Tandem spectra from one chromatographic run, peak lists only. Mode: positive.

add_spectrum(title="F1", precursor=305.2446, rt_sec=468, x=np.array([183.104, 259.212, 303.199, 305.243]), int=np.array([7.4, 5.6, 7.0, 100.0]))

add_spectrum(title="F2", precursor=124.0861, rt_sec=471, x=np.array([93.069, 124.087]), int=np.array([4.1, 100.0]))

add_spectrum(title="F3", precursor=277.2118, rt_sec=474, x=np.array([169.130, 177.159, 189.137, 198.076, 205.079, 215.175, 275.159, 277.215]), int=np.array([19.6, 13.8, 13.5, 13.5, 21.5, 14.6, 13.8, 100.0]))

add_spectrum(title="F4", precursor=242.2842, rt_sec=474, x=np.array([85.095, 95.049, 95.082, 109.101, 175.100, 187.154, 215.198, 216.202, 233.215, 242.281]), int=np.array([10.2, 10.4, 7.1, 5.0, 5.2, 12.8, 24.3, 5.5, 32.9, 100.0]))

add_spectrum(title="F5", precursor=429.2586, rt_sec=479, x=np.array([97.104, 111.043, 127.073, 205.120, 295.147, 324.323, 413.335, 427.230, 427.300, 429.263]), int=np.array([7.2, 7.3, 9.1, 7.2, 13.3, 17.3, 11.4, 8.6, 8.0, 100.0]))

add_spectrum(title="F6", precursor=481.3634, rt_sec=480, x=np.array([200.130, 223.128, 227.129, 243.133, 431.342, 463.404, 479.266, 479.315, 479.357, 481.361]), int=np.array([11.6, 21.5, 15.3, 11.6, 11.2, 27.1, 27.5, 11.0, 15.5, 100.0]))

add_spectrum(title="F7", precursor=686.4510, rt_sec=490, x=np.array([89.063, 117.091, 130.083, 176.135, 177.112, 177.145, 377.215, 683.509, 684.465, 686.449]), int=np.array([7.0, 9.7, 7.5, 8.2, 12.9, 6.5, 9.8, 7.9, 26.5, 100.0]))

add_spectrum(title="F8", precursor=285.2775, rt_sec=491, x=np.array([103.077, 107.082, 119.095, 173.153, 209.195, 215.197, 219.185, 237.222, 247.237, 285.275]), int=np.array([5.8, 5.8, 7.8, 6.9, 6.7, 6.8, 5.9, 6.9, 6.4, 100.0]))

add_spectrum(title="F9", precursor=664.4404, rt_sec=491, x=np.array([177.114, 207.139, 242.287, 265.161, 341.342, 653.449, 661.455, 661.963, 662.473, 664.432]), int=np.array([5.3, 5.5, 5.4, 6.9, 5.2, 8.0, 10.4, 13.2, 12.9, 100.0]))

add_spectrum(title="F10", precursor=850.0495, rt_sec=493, x=np.array([258.961, 381.195, 407.322, 409.226, 675.983, 807.999, 809.019, 847.563, 848.548, 850.052]), int=np.array([10.2, 10.3, 10.3, 9.9, 17.7, 100.0, 18.9, 16.3, 10.9, 56.6]))

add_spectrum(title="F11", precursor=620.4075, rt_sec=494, x=np.array([133.085, 177.113, 221.135, 243.146, 254.140, 283.179, 617.428, 617.925, 618.442, 620.406]), int=np.array([14.1, 13.4, 8.1, 5.0, 6.8, 5.1, 5.6, 11.8, 18.1, 100.0]))

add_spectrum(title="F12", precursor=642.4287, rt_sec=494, x=np.array([135.102, 177.109, 203.168, 298.320, 317.170, 322.190, 505.783, 639.430, 640.441, 642.419]), int=np.array([9.5, 23.8, 9.4, 10.4, 11.1, 9.7, 9.2, 19.2, 17.1, 100.0]))

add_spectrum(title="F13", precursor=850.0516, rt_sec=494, x=np.array([243.945, 449.367, 523.958, 651.463, 675.983, 731.527, 808.002, 808.999, 847.501, 847.582]), int=np.array([9.3, 12.6, 20.0, 11.3, 18.3, 9.1, 100.0, 26.5, 10.2, 10.9]))

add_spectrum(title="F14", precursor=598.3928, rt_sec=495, x=np.array([87.044, 107.088, 133.084, 191.104, 305.162, 365.231, 421.231, 595.479, 595.920, 598.393]), int=np.array([8.7, 7.4, 13.3, 8.0, 9.0, 6.9, 8.9, 13.4, 9.9, 100.0]))

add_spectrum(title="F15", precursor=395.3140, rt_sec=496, x=np.array([165.052, 173.122, 195.125, 209.071, 293.133, 323.149, 375.310, 377.327, 393.225, 395.309]), int=np.array([12.9, 19.3, 21.0, 11.5, 17.7, 13.6, 12.2, 18.9, 32.9, 100.0]))

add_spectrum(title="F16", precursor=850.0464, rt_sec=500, x=np.array([231.910, 295.263, 299.922, 543.957, 552.026, 675.984, 808.007, 808.982, 846.605, 850.050]), int=np.array([11.6, 10.1, 11.7, 10.9, 9.7, 20.1, 100.0, 16.8, 9.7, 36.0]))

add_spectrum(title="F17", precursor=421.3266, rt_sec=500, x=np.array([161.140, 191.176, 199.170, 225.115, 255.266, 256.232, 321.135, 346.370, 382.382, 421.329]), int=np.array([5.3, 3.9, 3.5, 3.2, 2.9, 4.5, 3.3, 5.1, 3.0, 100.0]))

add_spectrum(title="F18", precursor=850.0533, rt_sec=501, x=np.array([177.128, 248.914, 254.964, 275.171, 283.269, 431.947, 675.971, 807.994, 808.992, 850.054]), int=np.array([9.9, 9.2, 9.5, 10.1, 9.9, 16.5, 10.6, 100.0, 29.9, 47.9]))

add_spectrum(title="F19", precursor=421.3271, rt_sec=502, x=np.array([95.081, 124.087, 163.152, 169.046, 178.161, 179.180, 191.140, 198.187, 307.213, 421.328]), int=np.array([7.0, 5.8, 7.8, 5.4, 5.2, 7.2, 5.4, 5.4, 5.2, 100.0]))

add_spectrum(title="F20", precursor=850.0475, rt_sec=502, x=np.array([95.092, 212.136, 245.933, 248.919, 306.221, 469.288, 675.987, 808.005, 808.990, 850.050]), int=np.array([9.3, 8.4, 9.5, 9.0, 7.7, 9.4, 9.3, 100.0, 18.2, 37.9]))

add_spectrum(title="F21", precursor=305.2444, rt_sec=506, x=np.array([244.204, 251.165, 265.140, 302.803, 303.180, 303.304, 305.243]), int=np.array([16.3, 8.5, 5.9, 6.5, 13.0, 19.1, 100.0]))

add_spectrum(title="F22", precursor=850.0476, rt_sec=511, x=np.array([175.982, 195.096, 281.249, 359.934, 451.947, 483.380, 563.972, 807.994, 809.010, 850.053]), int=np.array([9.9, 8.9, 13.1, 11.4, 12.5, 16.7, 13.3, 100.0, 27.4, 50.0]))

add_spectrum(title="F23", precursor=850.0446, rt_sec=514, x=np.array([99.117, 173.150, 175.113, 387.262, 523.949, 675.988, 808.008, 809.006, 847.590, 850.040]), int=np.array([7.1, 6.6, 6.7, 7.1, 9.3, 9.4, 100.0, 20.4, 8.5, 36.4]))

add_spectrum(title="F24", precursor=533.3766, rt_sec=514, x=np.array([104.998, 125.093, 147.038, 245.146, 278.249, 283.184, 296.258, 329.175, 531.370, 533.377]), int=np.array([10.5, 11.8, 15.8, 10.2, 15.3, 10.5, 11.6, 11.4, 17.0, 100.0]))

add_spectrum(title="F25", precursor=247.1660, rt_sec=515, x=np.array([121.060, 124.088, 124.878, 190.059, 207.139, 219.138, 247.163]), int=np.array([3.7, 85.2, 2.7, 11.8, 15.7, 8.5, 100.0]))

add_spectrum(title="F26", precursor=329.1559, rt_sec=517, x=np.array([113.057, 115.000, 149.127, 183.061, 207.133, 209.153, 292.188, 327.055, 327.252, 329.158]), int=np.array([18.5, 11.5, 24.1, 21.7, 4.9, 17.1, 10.1, 13.3, 29.7, 100.0]))

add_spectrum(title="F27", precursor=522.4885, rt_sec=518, x=np.array([226.215, 237.112, 262.259, 280.266, 298.269, 312.286, 506.453, 519.401, 520.347, 522.481]), int=np.array([22.7, 17.0, 21.0, 31.5, 18.1, 17.0, 21.8, 17.2, 17.3, 100.0]))

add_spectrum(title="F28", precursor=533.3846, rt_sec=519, x=np.array([99.040, 121.102, 280.268, 282.279, 296.259, 298.270, 531.328, 531.366, 531.411, 533.386]), int=np.array([30.9, 31.5, 72.8, 54.7, 33.2, 47.0, 28.9, 31.2, 66.8, 100.0]))

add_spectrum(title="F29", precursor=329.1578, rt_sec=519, x=np.array([124.092, 163.116, 170.101, 211.140, 234.233, 251.202, 285.198, 310.315, 312.259, 329.156]), int=np.array([21.5, 19.1, 19.1, 30.3, 26.3, 16.7, 20.7, 34.7, 17.9, 100.0]))

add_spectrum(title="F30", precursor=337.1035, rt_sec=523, x=np.array([111.117, 184.183, 185.149, 191.148, 227.005, 319.266, 321.310, 322.311, 335.147, 337.103]), int=np.array([6.5, 3.2, 3.8, 4.1, 3.4, 4.5, 4.9, 3.2, 4.7, 100.0]))

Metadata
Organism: Homo sapiens
Acquired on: maXis
Preparation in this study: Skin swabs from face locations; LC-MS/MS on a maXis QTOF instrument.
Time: day 1, 0 hours after first use
Material: facial skin swab
Treatment: Colgate facial cleanser
Study: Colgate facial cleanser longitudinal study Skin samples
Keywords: Facial cleanser, skin, temporal
Repository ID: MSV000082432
